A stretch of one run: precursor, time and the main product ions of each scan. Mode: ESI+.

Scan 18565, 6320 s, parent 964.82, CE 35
955.976 12
951.255 38
928.303 25
926.740 61
908.791 12
906.217 100
891.355 55
890.357 25
874.645 82
807.857 51
750.345 9
724.853 21
709.361 30
665.463 24
653.190 24

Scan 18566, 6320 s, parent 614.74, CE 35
605.713 48
602.702 28
601.615 87
596.747 48
595.909 71
594.800 37
593.779 100
593.105 69
591.325 19
590.629 60
588.563 31
587.643 17
585.577 53
582.773 18
577.696 17
576.270 42
573.729 49
572.938 98
570.385 44
568.455 47
567.122 46
558.273 28
549.635 18
541.666 17
537.992 54
532.735 26
532.035 59
525.977 28
524.622 19
523.778 18
508.243 20
472.344 24
443.955 41
435.079 21
334.258 26
332.192 51

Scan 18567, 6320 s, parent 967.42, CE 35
950.785 68
940.265 17
920.666 100
913.970 6
913.163 5
909.993 6
903.620 18
897.651 42
883.413 27
872.411 24
865.542 54
862.816 88
854.451 26
852.238 23
841.435 7
829.479 20
811.623 11
806.711 35
801.246 19
794.598 33
739.432 71
694.223 30
685.495 30
676.478 22
675.358 33
664.732 8
649.380 17
540.881 15
338.396 18
316.967 9

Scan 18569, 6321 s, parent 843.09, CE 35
827.619 100
824.403 28
806.917 27
801.329 35
799.567 28
796.770 97
789.326 31
780.234 74
766.675 15
760.550 15
757.585 21
753.575 15
726.515 38
714.714 27
714.061 56
712.606 15
711.455 15
694.521 19
684.551 33
668.569 32
662.872 18
662.134 10
563.475 5
544.266 10
481.963 55
240.178 10

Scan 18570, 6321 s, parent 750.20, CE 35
740.081 10
739.361 22
731.480 85
730.330 21
729.686 27
727.131 67
726.520 15
716.595 90
709.589 30
708.105 27
705.895 15
703.421 78
698.105 33
693.506 16
690.803 23
689.548 48
688.324 19
685.641 36
683.652 14
676.403 11
675.553 28
673.714 18
670.126 14
667.649 46
660.653 12
659.588 23
657.557 29
650.858 78
639.430 100
629.791 18
624.421 31
611.954 34
607.894 33
576.941 21
520.232 32
496.922 10

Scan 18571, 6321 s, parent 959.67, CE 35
941.525 29
885.567 13
884.418 9
869.778 100
853.462 9
804.305 25
796.799 28
441.755 7

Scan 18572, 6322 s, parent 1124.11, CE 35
1096.226 30
1085.652 35
1060.829 100
970.343 15
949.252 61
896.919 20
857.520 16

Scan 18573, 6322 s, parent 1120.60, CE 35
1102.619 32
1093.247 100
1064.030 73
966.515 92
459.012 69
443.056 54
351.251 28

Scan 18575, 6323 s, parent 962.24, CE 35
950.578 41
939.062 8
927.835 30
923.931 70
919.810 6
918.615 17
915.598 29
907.685 11
890.224 15
888.347 21
885.424 26
884.598 34
883.012 100
874.802 49
872.766 31
871.630 19
867.999 54
858.880 59
850.205 33
844.708 20
839.863 17
837.373 26
787.490 6
767.768 10
765.998 4
723.864 10
699.846 15

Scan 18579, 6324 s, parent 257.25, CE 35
247.857 8
238.909 17
237.079 7
236.209 7
233.849 11
228.922 13
227.875 4
226.997 5
221.858 3
219.991 4
219.083 4
215.834 100
212.968 10
210.828 5
201.130 12
195.003 6
187.180 12
177.135 4
173.129 10
167.074 5
159.059 3
145.059 3
135.074 5
131.027 5
117.025 6
108.917 3
103.039 13
96.863 5
88.993 9

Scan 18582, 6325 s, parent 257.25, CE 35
248.172 13
238.845 22
236.222 20
235.066 3
233.889 6
228.827 31
226.751 4
221.936 10
219.905 13
219.147 11
215.903 100
215.041 17
212.821 7
210.919 7
208.938 5
201.112 15
198.825 5
195.051 12
191.186 6
187.136 16
180.949 10
177.043 5
173.115 24
163.125 9
144.939 4
130.944 8
121.114 5
117.081 15
111.060 4
106.876 4
103.067 28
94.862 5
88.864 14
87.098 4
85.071 3
82.926 4

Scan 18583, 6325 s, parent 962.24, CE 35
950.852 57
943.165 38
941.992 42
941.179 100
938.794 52
936.752 11
926.343 41
916.423 19
915.276 31
911.470 53
904.555 19
903.499 83
900.720 11
888.416 50
887.705 7
883.264 19
872.618 31
869.633 53
867.438 27
863.339 9
845.710 18
834.706 62
827.194 38
825.595 36
814.048 80
763.806 41
717.475 16
685.673 12

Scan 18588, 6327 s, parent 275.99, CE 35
263.216 8
262.123 28
257.906 94
252.920 28
246.177 6
240.069 9
235.947 12
234.820 100
228.083 69
218.035 4
217.175 28
216.022 41
215.079 12
211.936 3
210.091 37
199.983 61
198.153 63
186.887 5
181.812 17
173.897 40
169.798 9

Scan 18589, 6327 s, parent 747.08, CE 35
733.010 24
728.582 99
726.984 46
725.414 63
724.240 13
721.158 25
713.665 59
712.714 26
706.416 28
703.828 31
702.440 36
700.811 100
685.999 54
685.370 8
682.768 48
678.880 59
672.958 24
671.768 57
659.870 9
657.598 6
656.322 11
652.663 11
649.652 58
634.053 17
623.118 9
612.558 68
601.739 71
599.806 45
589.774 66
580.344 25
560.463 17
558.210 99
534.771 18
531.057 6
464.245 11

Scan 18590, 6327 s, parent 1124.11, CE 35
1103.970 65
1091.316 53
1082.652 16
1024.211 6
994.577 11
952.575 45
892.199 100
821.447 19
668.650 13
622.175 42
493.086 19

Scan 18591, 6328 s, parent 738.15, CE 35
719.965 24
716.669 12
715.781 10
714.851 20
709.414 15
706.372 31
704.816 8
702.072 9
701.314 38
697.259 40
695.631 16
694.711 10
693.555 10
692.379 18
678.929 20
674.303 20
673.156 14
671.767 56
669.952 26
666.402 13
664.641 41
663.581 100
658.369 13
653.289 13
648.585 29
647.640 71
626.259 26
621.883 10
599.371 41
587.363 10
584.999 7
575.865 10
558.090 6
544.958 11
456.087 30
395.920 10

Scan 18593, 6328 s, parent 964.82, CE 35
941.690 28
932.773 100
910.353 34
899.876 66
892.750 11
891.230 7
885.297 6
884.549 6
867.354 29
865.672 28
848.766 26
826.496 7
810.580 8
793.709 6
790.586 42
785.078 11
596.743 4

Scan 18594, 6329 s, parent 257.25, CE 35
248.143 48
238.907 22
237.239 27
233.959 20
228.882 27
227.906 11
226.256 8
221.948 17
219.967 14
219.118 17
216.951 9
215.811 100
213.017 15
210.904 6
201.204 24
191.106 6
187.085 26
181.171 9
177.137 12
173.138 35
167.038 7
159.128 12
148.981 16
145.063 22
138.823 9
134.896 11
130.994 6
124.854 7
123.098 6
121.066 7
117.014 18
110.907 11
102.979 35
88.969 22
84.966 13
82.956 8

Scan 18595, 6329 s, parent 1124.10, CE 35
1069.649 100
1034.399 77

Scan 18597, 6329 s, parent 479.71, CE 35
471.021 7
470.262 5
468.121 4
465.998 11
461.723 10
459.088 9
456.458 7
452.497 4
451.726 11
450.121 12
443.855 4
436.880 6
435.876 43
434.831 56
432.733 7
426.307 3
421.036 4
418.749 4
418.122 4
408.747 4
407.418 12
390.913 8
389.815 100
332.241 4

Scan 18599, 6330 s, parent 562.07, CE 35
553.792 20
552.616 33
551.661 28
550.268 19
548.272 28
547.226 35
544.022 49
541.975 100
540.902 58
539.520 21
538.717 39
534.451 24
533.616 66
531.547 50
530.486 52
527.340 28
524.941 15
524.129 26
523.520 21
521.004 28
518.093 17
517.084 26
516.066 35
505.946 21
503.852 15
502.853 26
500.820 18
497.049 23
488.812 57
487.828 21
472.759 42
471.329 20
466.015 15
462.078 40
443.226 15
429.872 19

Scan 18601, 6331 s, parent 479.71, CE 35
470.832 6
470.102 5
462.027 9
461.041 4
460.032 4
458.864 5
457.661 3
456.455 6
452.055 4
448.425 4
438.201 4
435.814 39
434.766 57
432.694 4
390.834 3
389.785 100

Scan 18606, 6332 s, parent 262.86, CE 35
254.062 7
245.116 100
241.902 10
240.113 4
236.760 4
233.809 3
232.291 4
221.905 11
218.856 74
216.924 10
207.126 3
190.813 48
149.000 6
135.123 3

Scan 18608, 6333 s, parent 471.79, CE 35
466.462 13
463.269 25
462.357 67
461.104 64
460.005 27
457.852 39
453.877 100
453.012 17
452.080 25
451.067 35
448.716 24
447.205 13
444.863 6
443.909 7
442.875 47
441.972 20
435.292 14
432.088 4
431.247 16
430.239 24
418.203 18
412.120 30
402.954 9
400.052 6
393.997 7
391.851 4
387.213 8
384.986 6
381.751 8
372.172 21
370.105 7
366.826 6
365.988 8
343.917 5
274.237 8
253.256 4

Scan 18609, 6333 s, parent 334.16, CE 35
326.236 9
324.861 24
319.803 15
319.025 32
316.353 41
314.017 20
312.768 84
307.015 55
305.380 17
293.243 5
292.072 18
291.098 17
285.781 32
278.105 100
272.030 9
264.109 32
262.035 7
252.085 12
251.083 5
250.119 18
246.722 19
244.017 6
238.101 59
229.145 6
224.131 42
221.959 19
220.226 4
212.062 11
209.943 16
208.932 6
206.192 7
197.963 5
195.768 19
184.231 18
156.079 19
153.834 4

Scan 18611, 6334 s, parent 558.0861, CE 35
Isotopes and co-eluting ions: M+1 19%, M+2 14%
549.462 4
548.590 5
545.721 4
544.244 5
543.530 6
539.662 11
538.620 6
536.692 5
534.875 6
529.227 6
528.062 6
525.839 4
521.028 5
498.994 23
498.146 12
484.776 4
468.952 8
468.011 9
439.059 100
438.067 32
396.136 49
378.077 6
275.972 4
233.758 6
216.055 4

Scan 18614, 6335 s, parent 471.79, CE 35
465.873 5
463.834 6
462.407 50
461.001 6
460.254 10
458.353 7
457.718 26
456.131 10
453.712 100
452.096 10
451.093 42
448.378 25
446.338 14
443.962 12
442.849 6
442.039 19
440.059 17
438.044 6
436.821 6
435.806 5
435.075 13
434.099 7
433.133 6
431.735 11
430.828 16
428.676 12
426.104 7
425.370 14
413.507 11
399.703 6
391.871 13
389.769 23
386.465 9
381.332 5
375.174 9
372.747 5

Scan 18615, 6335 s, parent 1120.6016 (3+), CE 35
1991.933 5
1975.123 19
1972.916 100
1965.569 11
1962.081 34
1954.398 4
1950.661 34
1948.791 4
1944.767 27
1944.124 4
1937.074 12
1930.705 4
1924.497 82
1918.927 14
1914.475 5
1904.042 4
1902.401 15
1900.105 3
1891.190 40
1878.228 34
1871.721 3
1789.350 7
1727.502 4
963.579 4

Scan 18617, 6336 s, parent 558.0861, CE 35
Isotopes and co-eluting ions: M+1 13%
549.546 3
544.269 7
542.878 3
540.725 4
539.750 17
537.713 6
536.891 5
534.110 6
525.865 6
521.609 6
519.331 6
516.794 5
511.846 4
499.104 25
498.076 10
486.044 4
484.883 7
468.942 7
468.025 14
462.203 5
439.055 100
438.125 47
396.097 68
377.984 11
336.074 4
233.779 4

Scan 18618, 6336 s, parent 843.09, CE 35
830.890 45
829.418 69
824.681 69
823.185 9
819.737 100
816.559 11
811.453 24
810.411 33
798.634 8
797.534 40
796.564 49
787.718 31
785.443 8
782.668 6
779.808 6
778.376 26
769.630 19
768.622 16
762.545 5
735.696 25
714.651 20
713.559 16
710.955 17
698.567 14
696.605 10
669.672 5
637.856 6
635.611 7
632.256 5
604.451 4
586.363 20
443.330 8

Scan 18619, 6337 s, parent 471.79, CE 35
462.516 37
459.416 9
457.466 7
456.313 9
455.309 4
454.392 10
453.744 100
452.741 10
451.427 29
450.670 23
449.242 21
447.859 12
446.441 5
444.831 4
442.508 12
440.538 3
439.727 10
439.057 7
435.923 5
435.216 17
434.324 4
431.743 15
429.519 4
426.918 5
425.298 15
420.911 4
411.907 6
410.858 3
391.266 4
389.848 7
380.371 3
366.373 5
342.852 4

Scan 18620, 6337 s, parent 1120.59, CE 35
1073.979 24
990.147 100
473.722 31

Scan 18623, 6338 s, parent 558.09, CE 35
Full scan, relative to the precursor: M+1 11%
549.084 7
548.069 4
544.695 4
543.866 8
539.985 12
539.098 4
538.034 3
537.076 12
535.327 4
534.506 5
533.141 3
530.354 3
529.344 6
528.401 6
524.462 3
522.851 4
521.191 4
520.350 8
516.106 3
513.849 4
512.386 3
511.523 3
499.153 31
498.365 16
495.147 3
489.222 4
485.808 3
484.726 3
484.039 5
468.945 3
468.002 12
439.117 100
438.195 55
396.092 97
378.001 4
275.988 4

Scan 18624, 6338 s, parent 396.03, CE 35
386.881 14
381.994 5
381.013 8
378.018 47
375.717 8
373.745 9
367.311 8
354.090 11
353.118 4
349.829 4
338.189 28
337.010 40
336.068 100
335.184 11
320.236 3
318.230 3
317.355 5
308.240 6
307.227 4
305.903 18
301.915 7
293.835 16
284.024 7
276.999 7
275.972 83
233.913 59
215.958 18

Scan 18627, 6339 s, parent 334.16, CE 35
329.262 16
328.260 35
326.267 16
320.315 50
318.713 15
315.987 100
314.327 11
309.940 11
306.676 89
305.201 35
303.989 14
302.982 14
297.770 29
295.700 13
293.093 16
292.177 40
290.957 28
289.874 14
288.934 35
286.177 12
284.234 18
278.284 65
276.276 11
272.818 14
264.068 19
263.172 12
250.189 19
238.189 68
237.099 12
236.038 24
224.000 46
211.843 30
210.008 22
198.211 14
184.030 11
182.046 16

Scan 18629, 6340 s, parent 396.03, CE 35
386.804 6
384.945 5
383.941 4
381.326 8
377.906 43
375.014 11
373.801 5
373.076 5
366.349 10
355.796 19
355.121 9
353.984 7
349.857 5
338.026 14
337.114 16
336.123 100
335.160 15
309.043 3
307.090 6
305.977 17
302.099 4
294.094 4
283.972 8
277.055 8
275.992 54
258.046 3
251.971 4
233.977 45
215.962 9

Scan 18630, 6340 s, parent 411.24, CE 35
402.112 7
399.329 4
397.271 7
395.975 6
394.237 5
390.710 5
388.047 12
381.873 5
370.169 100
367.747 3
365.807 4
353.045 5
352.148 7
349.908 12
321.901 9
320.823 50
312.133 14
310.134 4

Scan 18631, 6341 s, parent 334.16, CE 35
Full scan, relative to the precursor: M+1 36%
330.103 15
328.245 25
326.149 27
324.814 100
320.207 64
319.221 29
316.879 21
316.052 83
313.671 15
311.982 23
310.197 26
305.122 52
304.166 29
293.047 29
292.094 35
291.105 27
289.014 32
288.087 15
278.152 73
277.142 31
276.104 13
275.183 14
264.053 26
263.122 20
262.092 16
252.099 14
250.197 30
238.130 75
237.054 18
236.130 18
225.991 12
224.032 55
212.023 30
209.997 37
195.999 15
170.035 13

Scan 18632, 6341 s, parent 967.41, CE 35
959.778 60
954.944 67
949.727 13
944.239 5
938.669 37
929.937 42
917.413 100
906.175 8
893.539 61
885.895 16
877.255 9
863.121 19
775.726 15
697.486 8
638.774 10

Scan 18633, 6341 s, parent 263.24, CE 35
253.813 7
245.184 100
235.018 6
221.875 5
219.909 4
218.888 42
217.089 11
205.060 3
190.790 23
178.877 3
175.884 3
174.825 99
173.854 5
163.077 3
135.026 7

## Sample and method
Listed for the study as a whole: food metagenome, blank sample
Acquired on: LTQ-FT (Thermo Fisher Scientific)
Run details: food: Pork sausage Vienna; organism: food metagenome
Study: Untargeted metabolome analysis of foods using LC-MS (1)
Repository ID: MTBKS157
